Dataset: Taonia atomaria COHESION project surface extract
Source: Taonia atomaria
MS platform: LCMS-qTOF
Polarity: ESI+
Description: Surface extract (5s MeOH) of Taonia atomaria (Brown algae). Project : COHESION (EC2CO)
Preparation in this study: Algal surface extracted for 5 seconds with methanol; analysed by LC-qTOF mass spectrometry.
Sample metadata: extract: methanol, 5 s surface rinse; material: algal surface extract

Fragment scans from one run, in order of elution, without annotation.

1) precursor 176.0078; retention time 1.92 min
tall, above 33% of base peak: 97.0077	106.9921	125.0023
medium, 8-33%: 116.9763	148.0183
short, below 8%: 72.9867	78.9971	88.9815	120.0231	130.0083	143.0125	146.0294	152.9982

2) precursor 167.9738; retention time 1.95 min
tall, above 33% of base peak: 149.0232
medium, 8-33%: 80.9448	116.9661	121.0285	139.9823	144.9610	150.0267
short, below 8%: 65.0387	98.9548	126.9505	134.9763	146.0296	154.9696

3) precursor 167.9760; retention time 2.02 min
tall, above 33% of base peak: 149.0230
medium, 8-33%: 80.9453	116.9658	121.0283	139.9820	144.9608	150.0265
short, below 8%: 93.0336	98.9555	126.9506	134.9764	146.0305	146.9614

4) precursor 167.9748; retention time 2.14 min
tall, above 33% of base peak: 149.0235
medium, 8-33%: 80.9451	116.9666	121.0286	139.9820	150.0269
short, below 8%: 98.9559	126.9501	130.9830	134.9772	144.9613	146.0304	154.9693	167.9785

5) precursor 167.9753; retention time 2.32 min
tall, above 33% of base peak: 116.9661	149.0231
medium, 8-33%: 80.9452	121.0283	139.9819	144.9614	150.0268
short, below 8%: 98.9557	126.9509	134.9763	146.0305	154.9688	167.9775

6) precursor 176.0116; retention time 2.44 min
tall, above 33% of base peak: 97.0078	106.9921	125.0024
medium, 8-33%: 78.9969	116.9762	143.0128	148.0184
short, below 8%: 88.9811	120.0235	130.0079	131.9744	152.9970	176.0132

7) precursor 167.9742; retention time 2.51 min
tall, above 33% of base peak: 149.0230
medium, 8-33%: 80.9451	116.9658	121.0283	139.9817	144.9605
short, below 8%: 98.9557	110.0088	115.9699	126.9501	134.9754	150.0265	154.9685	167.9765

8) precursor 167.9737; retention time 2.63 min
tall, above 33% of base peak: 116.9658	149.0232
medium, 8-33%: 80.9451	98.9556	121.0283	139.9822	144.9608	150.0269
short, below 8%: 65.0390	114.9707	115.9701	117.9656	121.9712	126.9506	134.9763	146.0295	154.9685	167.9762

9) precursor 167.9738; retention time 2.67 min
tall, above 33% of base peak: 116.9663	149.0237
medium, 8-33%: 80.9450	98.9555	121.0287	139.9823	144.9615	150.0271
short, below 8%: 65.0389	114.9711	115.9697	126.9502	130.9823	131.9532	134.9773	146.0298	154.9699	167.9769

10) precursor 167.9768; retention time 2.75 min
tall, above 33% of base peak: 116.9661	149.0234
medium, 8-33%: 80.9449	98.9557	121.0285	126.9504	139.9821	144.9609	150.0269	154.9696
short, below 8%: 108.9399	114.9713	115.9696	117.9657	121.9705	128.9504	130.9829	134.9767	136.9462	146.0298	167.9777

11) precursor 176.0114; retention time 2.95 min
tall, above 33% of base peak: 97.0076	106.9918	116.9760	125.0024
medium, 8-33%: 143.0126	148.0182
short, below 8%: 72.9867	78.9970	120.0237	130.0072	131.9738	152.9967

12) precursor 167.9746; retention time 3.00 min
tall, above 33% of base peak: 116.9661	149.0233
medium, 8-33%: 80.9452	98.9560	115.9703	121.0284	134.9769	139.9820	144.9611	150.0270	154.9694
short, below 8%: 117.9663	121.9723	126.9503	128.0188	131.9536	136.9464	143.9650	146.0300	146.9603	167.9772

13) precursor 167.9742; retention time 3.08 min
tall, above 33% of base peak: 116.9659	149.0231
medium, 8-33%: 80.9449	98.9557	121.0281	134.9763	139.9820	144.9605	150.0263	154.9695
short, below 8%: 81.9446	84.9599	90.9030	108.9400	110.0087	114.9699	117.9655	122.0189	123.0136	126.9506	128.0195	128.9505	130.9815	131.9523	146.0292	167.9759

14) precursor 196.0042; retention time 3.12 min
tall, above 33% of base peak: 80.9450	116.9661	125.0026	130.9814	131.9529	144.9608	144.9970	146.0287	146.9765	172.9919
medium, 8-33%: 81.9520	97.0079	98.9551	106.9927	108.9588	110.0085	110.9551	112.9720	113.9629	115.9688	118.0358	123.0146	126.9500	128.0193	130.0091	135.0446	138.9512	139.9821	140.9775	148.0177	150.0135	154.9818	159.9843	167.9759	176.0152	194.1177

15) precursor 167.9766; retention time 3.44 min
tall, above 33% of base peak: 116.9658	139.9822	149.0231
medium, 8-33%: 80.9450	98.9557	115.9695	121.0284	126.9504	134.9765	144.9609	146.9608	154.9695
short, below 8%: 78.9500	84.9603	97.0076	108.9398	110.0080	118.0356	121.9712	123.0135	128.0193	130.9821	131.9529	136.9460	138.9890	143.9646	149.9660	150.0258	167.9764

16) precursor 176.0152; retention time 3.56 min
tall, above 33% of base peak: 97.0075	106.9918	116.9762	125.0021
medium, 8-33%: 148.0182
short, below 8%: 72.9863	78.9973	120.0235	130.0073	134.9869	143.0131	146.0286	152.9962	153.9550	158.0021	176.0132

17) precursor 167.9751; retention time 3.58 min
tall, above 33% of base peak: 116.9661	149.0232
medium, 8-33%: 80.9447	98.9557	121.0285	126.9504	134.9771	139.9821	144.9613	154.9687	167.9773
short, below 8%: 65.0385	78.9492	108.9401	110.0085	117.9661	118.9632	121.9710	130.9823	131.9536	136.9460	146.0298	150.0270

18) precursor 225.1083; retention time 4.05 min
tall, above 33% of base peak: 97.9688	130.9821	141.9583	158.9768	159.9691	163.9404	181.9516	184.9689
medium, 8-33%: 55.9345	105.9347	108.9584	112.9718	116.9669	118.9422	123.9461	125.9619	126.9682	128.9507	131.9746	138.9634	139.9829	140.9659	142.9642	145.9296	146.9615	153.9557	154.9653	155.9768	160.9753	166.9592	167.9769	174.9847	177.9806	179.9548	202.9800	225.1107

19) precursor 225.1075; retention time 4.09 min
tall, above 33% of base peak: 97.9691	108.9585	126.9678	128.9513	130.9813	131.9742	140.9662	141.9574	145.9297	146.9613	158.9767	159.9688	163.9400	174.9840	181.9504	184.9688
medium, 8-33%: 55.9342	94.9615	112.9704	116.9651	122.9672	123.9448	125.9604	135.9445	136.9515	148.9764	150.9764	153.9562	154.9615	155.9767	160.9714	166.9581	167.9930	177.9800	179.9789	202.9780

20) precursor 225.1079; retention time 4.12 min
tall, above 33% of base peak: 97.9685	123.9454	128.9510	130.9818	131.9737	140.9659	141.9575	145.9316	146.9617	153.9557	158.9758	159.9698	163.9397	181.9509	184.9688
medium, 8-33%: 55.9346	100.9318	105.9342	112.9721	113.9635	114.9568	116.9656	118.9423	125.9609	126.9678	136.9528	138.9863	148.9763	149.9844	154.9649	155.9763	157.9782	166.9581	174.9848	177.9796	225.1086

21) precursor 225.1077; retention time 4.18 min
tall, above 33% of base peak: 97.9688	113.9635	128.9502	130.9814	131.9740	140.9652	141.9581	145.9294	146.9606	154.9634	158.9762	159.9691	163.9405	177.9799	181.9502	184.9687
medium, 8-33%: 55.9344	72.9368	80.9450	90.9470	105.9349	116.9659	118.9428	123.9452	125.9603	126.9681	135.9448	142.9626	153.9557	166.9586	167.9925	174.9853	183.9705	202.9810	204.9666	225.1086

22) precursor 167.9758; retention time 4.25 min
tall, above 33% of base peak: 116.9661	149.0233
medium, 8-33%: 80.9450	98.9559	121.0281	139.9820	144.9612	150.0269
short, below 8%: 115.9700	126.9510	134.9771	146.0298	154.9693	167.9767

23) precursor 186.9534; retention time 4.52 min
tall, above 33% of base peak: 84.9598	130.0103	137.9870	139.0153	149.0235	165.9824
medium, 8-33%: 78.9494	96.9599	114.9708	120.9797	121.0278	142.9657	143.9658	147.9712	152.9741
short, below 8%: 56.9650	102.9713	107.0075	110.0079	111.9998	115.9689	116.9671	121.9668	123.0104	125.9525	125.9877	130.9810	134.9643	139.9816	144.9987	153.9727	157.0040	158.9762	162.0071	162.9629	167.0327

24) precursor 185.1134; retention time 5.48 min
tall, above 33% of base peak: 130.0097	139.0150	149.0231
medium, 8-33%: 84.9597	102.9940	111.9997	121.0045	130.9806	131.9799	132.9781
short, below 8%: 56.9647	93.9895	97.9685	107.0087	108.9564	113.9635	116.0130	116.9648	117.9654	118.9628	125.9588	126.9687	142.0191	142.9723	153.0259	162.0057	167.0328

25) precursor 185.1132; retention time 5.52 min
tall, above 33% of base peak: 130.0103	139.0155	149.0238
medium, 8-33%: 84.9601	102.9951	111.9999	121.0049	131.9820	132.9792
short, below 8%: 92.0257	93.9894	97.9681	114.9692	116.9658	118.9631	126.9689	130.9819	141.9791	150.0262	151.0255	159.9792	162.0070	167.0344

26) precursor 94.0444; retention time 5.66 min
tall, above 33% of base peak: 53.0390	77.0395	78.0408
medium, 8-33%: 63.0226

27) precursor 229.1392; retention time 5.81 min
tall, above 33% of base peak: 128.9504	145.9293	146.9612	163.9403	181.9510
medium, 8-33%: 55.9344	105.9344	118.9430	123.9453	135.9460	141.9573	153.9553	154.9639	159.9702	167.9766	177.9808
short, below 8%: 74.9528	90.9475	97.9685	100.9321	108.9582	116.9673	125.9610	131.9740	136.9532	139.9824	148.9793	149.9666	166.9816	182.9536	186.9561	189.0176	204.9670	229.1415

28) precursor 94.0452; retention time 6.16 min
tall, above 33% of base peak: 53.0387	77.0382
medium, 8-33%: 66.0478
short, below 8%: 47.0133

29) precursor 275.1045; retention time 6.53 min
tall, above 33% of base peak: 213.9232	253.0191	273.1681
medium, 8-33%: 62.9810	105.0341	157.0614	183.9118	189.0024	190.9497	193.9176	195.9108	203.9386	207.0147	208.9581	212.9604	216.9966	225.0242	231.9330	234.9535	236.0118	243.0353	254.0224	255.0065
short, below 8%: 91.0551	95.0868	130.0232	131.9734	165.0387	173.0387	193.0078	201.9428	210.9403	211.0206	219.1188	228.9615	234.0312

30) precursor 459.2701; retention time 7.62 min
tall, above 33% of base peak: 121.0133	137.0083	171.0138	299.1492
medium, 8-33%: 153.0030	155.0191	222.0638	263.1284	281.1379	297.1327	459.2746
short, below 8%: 91.0543	139.0231	157.0599	203.1246	204.9819	210.9977	222.9905	241.0018	259.0119	279.1204	315.1436	316.1431	457.2744

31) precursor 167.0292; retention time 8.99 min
tall, above 33% of base peak: 149.0233
medium, 8-33%: 121.0285	127.1231	150.0267
short, below 8%: 72.0808	93.0335

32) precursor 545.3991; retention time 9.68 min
tall, above 33% of base peak: 545.4030
medium, 8-33%: 210.9977
short, below 8%: 62.9819	89.0605	95.0866	212.0007	229.0094

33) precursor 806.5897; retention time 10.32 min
tall, above 33% of base peak: 806.5932
medium, 8-33%: 184.0732
short, below 8%: 59.0729	133.0855	185.0745	210.9977	310.9230	387.2848	399.0064	502.3529	504.3667	520.3591	522.3846	528.3923	804.5784

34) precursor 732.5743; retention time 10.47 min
tall, above 33% of base peak: 732.5775
medium, 8-33%: 232.9791
short, below 8%: 45.0344	89.0597	133.0851	144.1013	177.1116	184.0728	210.9973	212.0005	233.9829	250.9890	399.0049	400.0091	428.3390	446.3451	504.3695	575.5024	730.5614

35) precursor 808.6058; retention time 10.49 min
tall, above 33% of base peak: 808.6096
medium, 8-33%: 806.5916
short, below 8%: 184.0741	210.9971	232.9786	310.9205	313.2705	399.0060	504.3678	505.3719	522.3787

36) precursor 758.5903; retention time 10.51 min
tall, above 33% of base peak: 758.5940
short, below 8%: 89.0594	133.0858	177.1125	184.0732	210.9989	319.2272	333.2431	406.3288	454.3505	502.3495	653.5146	756.5785

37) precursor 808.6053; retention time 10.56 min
tall, above 33% of base peak: 808.6093
short, below 8%: 144.1009	184.0735	210.9993	232.9821	310.9232	313.2758	399.0062	471.3075	504.3688	522.3810	528.3857	703.5257	806.5906

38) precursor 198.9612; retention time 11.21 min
tall, above 33% of base peak: 61.0108	106.9491	108.9471	198.9608
medium, 8-33%: 196.9625
short, below 8%: 46.9949	64.0146	71.0493	73.0286	103.0222	154.9526	156.9500	181.9399

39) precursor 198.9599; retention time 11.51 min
tall, above 33% of base peak: 61.0107	106.9490	108.9469	198.9607
medium, 8-33%: 154.9521	196.9630
short, below 8%: 46.9953	73.0278	103.0213	118.0454	156.9504	181.9381	183.9378

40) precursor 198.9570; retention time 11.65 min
tall, above 33% of base peak: 61.0107	106.9490	108.9467	198.9608
medium, 8-33%: 103.0216	196.9632
short, below 8%: 46.9957	64.0144	73.0284	154.9522	156.9499	183.9374
